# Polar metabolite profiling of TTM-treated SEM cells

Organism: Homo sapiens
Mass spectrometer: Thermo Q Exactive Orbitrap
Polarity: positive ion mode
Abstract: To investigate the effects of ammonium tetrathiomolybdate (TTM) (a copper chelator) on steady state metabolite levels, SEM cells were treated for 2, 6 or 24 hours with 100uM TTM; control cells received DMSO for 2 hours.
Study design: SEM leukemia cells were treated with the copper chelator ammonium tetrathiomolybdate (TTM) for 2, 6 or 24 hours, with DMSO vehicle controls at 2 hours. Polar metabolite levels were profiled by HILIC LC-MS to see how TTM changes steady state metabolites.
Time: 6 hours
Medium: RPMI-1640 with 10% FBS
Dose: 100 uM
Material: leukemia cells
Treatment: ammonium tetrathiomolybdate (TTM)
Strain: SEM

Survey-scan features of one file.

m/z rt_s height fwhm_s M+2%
137.035 480 3.6e7 16 -
204.064 480 2.0e6 16 -
243.048 480 1.1e6 20 -
203.067 482 3.3e8 16 1
185.056 482 1.2e8 16 1
167.046 482 5.3e7 16 1
109.040 482 2.5e6 16 -
347.090 482 1.7e6 20 -
123.056 483 2.0e6 22 -
271.093 483 1.3e6 23 -
278.088 484 2.4e6 51 -
373.125 484 1.4e6 23 -
247.058 485 8.9e6 11 -
160.061 485 8.0e6 11 -
102.055 485 6.5e6 22 -
315.119 485 1.2e6 16 -
84.045 485 1.1e6 20 -
212.096 486 1.8e7 136 -
184.061 486 1.2e7 74 -
178.072 486 1.1e7 11 -
162.077 486 1.0e7 23 -
392.120 486 1.0e7 23 4
293.099 486 5.4e6 14 -
298.095 486 5.2e6 20 -
252.108 486 4.8e6 53 -
171.113 486 4.4e6 76 -
262.093 486 4.3e6 28 -
142.050 486 4.0e6 16 -
323.013 486 4.0e6 13 10
292.103 486 3.7e6 28 16
314.054 486 3.6e6 9 -
319.006 486 3.5e6 11 10
244.082 486 3.2e6 33 -
104.071 486 2.9e6 26 -
272.077 486 2.7e6 39 -
286.093 486 2.6e6 22 -
273.109 486 2.6e6 22 -
346.114 486 2.5e6 25 -
199.072 486 2.3e6 21 -
236.077 486 2.2e6 18 -
144.066 486 2.2e6 31 -
186.040 486 2.1e6 20 -
291.119 486 2.0e6 26 -
202.072 486 2.0e6 74 -
248.077 486 2.0e6 18 -
258.098 486 1.6e6 30 -
322.114 486 1.6e6 62 -
303.119 486 1.4e6 22 -
306.119 486 1.3e6 41 -
328.105 486 1.2e6 18 -
245.077 486 1.2e6 14 -
362.109 486 1.1e6 22 -
289.104 486 1.1e6 26 -
217.082 487 1.8e7 15 -
208.082 487 1.4e7 30 -
234.098 487 8.2e6 34 -
214.072 487 5.8e6 29 -
232.082 487 3.9e6 33 -
174.077 487 2.6e6 18 -
172.061 487 2.3e6 31 -
130.050 487 2.2e6 28 -
216.087 487 2.1e6 28 -
280.103 487 1.4e6 60 -
334.114 487 1.4e6 36 -
308.098 487 1.1e6 29 -
364.125 487 1.0e6 36 -
191.067 488 3.3e6 18 -
143.046 488 2.8e6 11 -
158.093 488 1.2e6 26 -
190.072 490 1.2e7 29 3
320.098 490 1.1e7 13 -
156.030 490 6.2e6 21 -
332.065 490 2.0e6 9 -
235.093 490 1.7e6 18 -
297.098 490 1.3e6 18 -
666.134 491 1.1e6 14 -
303.050 492 1.9e6 22 -
302.088 492 1.3e6 29 -
264.108 493 3.6e6 55 -
257.114 493 1.8e6 14 -
306.015 493 1.5e6 23 -
257.066 495 1.4e6 16 -
212.056 498 6.9e6 14 -
223.093 498 2.3e6 16 -
276.108 498 2.0e6 28 -
314.054 499 3.5e6 5 -
111.092 499 2.7e6 259 -
252.145 499 2.6e6 13 11
713.069 499 2.0e6 7 -
715.066 499 1.8e6 7 -
711.072 499 1.8e6 7 -
294.119 499 1.7e6 45 -
206.103 499 1.6e6 20 -
259.093 499 1.3e6 38 -
338.051 499 1.0e6 7 -
183.077 500 1.5e6 16 -
230.067 500 1.0e6 32 -
219.098 501 7.2e7 14 1
238.093 501 9.8e6 20 -
192.087 501 2.8e6 47 -
274.093 503 2.0e6 38 -
256.082 504 3.3e6 14 -
304.103 504 1.9e6 47 -
220.082 506 5.4e6 45 -
122.097 506 2.6e6 394 -
260.088 507 1.2e6 15 -
266.088 509 2.1e6 22 -
74.060 514 1.1e6 18 -
125.076 515 3.4e6 16 -
215.067 516 1.3e6 18 -
441.164 517 1.9e7 15 3
233.077 517 6.0e6 16 -
390.061 517 5.4e6 18 -
86.060 517 4.2e6 6 -
258.111 519 2.8e8 13 1
132.066 519 1.0e8 13 1
184.074 519 1.5e6 13 -
132.077 521 2.8e7 11 1
114.055 521 2.7e6 13 -
104.107 521 2.6e6 13 -
200.056 521 1.9e6 15 -
358.116 521 1.9e6 11 -
277.104 521 1.8e6 17 -
178.072 522 3.4e6 21 -
363.071 522 1.2e6 13 -
333.087 523 3.9e7 36 1
222.098 523 1.1e7 16 2
242.067 523 1.5e6 16 -
90.055 524 7.1e6 13 -
282.119 524 4.2e6 29 -
408.115 524 1.8e6 23 -
350.109 524 1.3e6 22 -
336.091 525 3.8e6 35 6
268.103 526 7.8e6 25 -
247.093 526 4.3e6 17 -
250.093 526 4.2e6 33 -
218.114 526 2.6e6 30 -
94.062 526 1.5e6 12 -
129.066 526 1.2e6 13 -
173.056 529 2.1e6 13 -
155.046 530 3.0e6 12 -
335.083 530 1.5e6 35 -
170.045 530 1.3e6 58 -
355.069 531 2.2e6 62 -
348.071 533 2.3e6 14 -
228.111 533 2.1e6 16 -
170.058 536 7.5e6 23 -
120.066 538 1.3e7 13 -
664.119 538 8.0e6 14 6
131.054 538 5.0e6 5 -
146.093 539 9.0e6 13 -
74.097 540 5.7e6 77 -
205.130 541 1.5e6 21 -
147.077 542 1.5e8 17 1
130.050 542 1.3e8 18 1
84.045 542 8.0e6 17 -
131.054 542 6.3e6 14 -
171.077 542 3.1e6 20 -
101.071 542 2.3e6 17 -
312.093 542 2.1e6 31 -
123.056 542 1.6e6 25 -
201.051 542 1.5e6 10 -
219.062 542 1.1e6 12 -
126.022 544 1.9e7 15 4
148.074 545 1.3e6 17 -
169.059 545 1.2e6 18 -
133.061 546 3.7e6 3 -
249.109 548 5.9e6 23 -
74.097 548 5.8e6 9 -
133.061 552 1.0e7 16 -
342.104 553 1.1e6 18 -
74.097 554 5.6e6 17 -
263.088 554 2.9e6 17 -
190.072 554 1.9e6 21 -
90.055 555 2.6e6 15 -
233.077 562 2.1e6 17 -
104.071 562 1.2e6 24 -
290.099 563 4.5e6 14 -
102.055 566 6.1e6 6 -
192.087 566 5.4e6 25 -
298.114 566 3.2e6 21 -
258.111 568 5.0e6 5 -
185.093 568 3.9e6 5 -
219.098 568 2.2e6 5 -
116.071 568 2.0e6 5 -
252.108 568 1.9e6 31 -
203.103 568 1.4e6 3 -
445.979 568 1.4e6 5 -
113.071 568 1.1e6 5 -
144.066 569 4.5e6 22 -
156.077 569 4.3e6 60 -
148.061 570 2.4e8 13 1
162.077 570 2.9e7 23 -
149.064 570 1.3e7 13 1
84.045 570 1.2e7 11 -
102.055 570 1.1e7 10 -
180.087 570 7.5e6 20 -
106.050 570 6.7e6 16 -
165.089 570 6.5e6 56 -
154.075 570 3.1e6 13 -
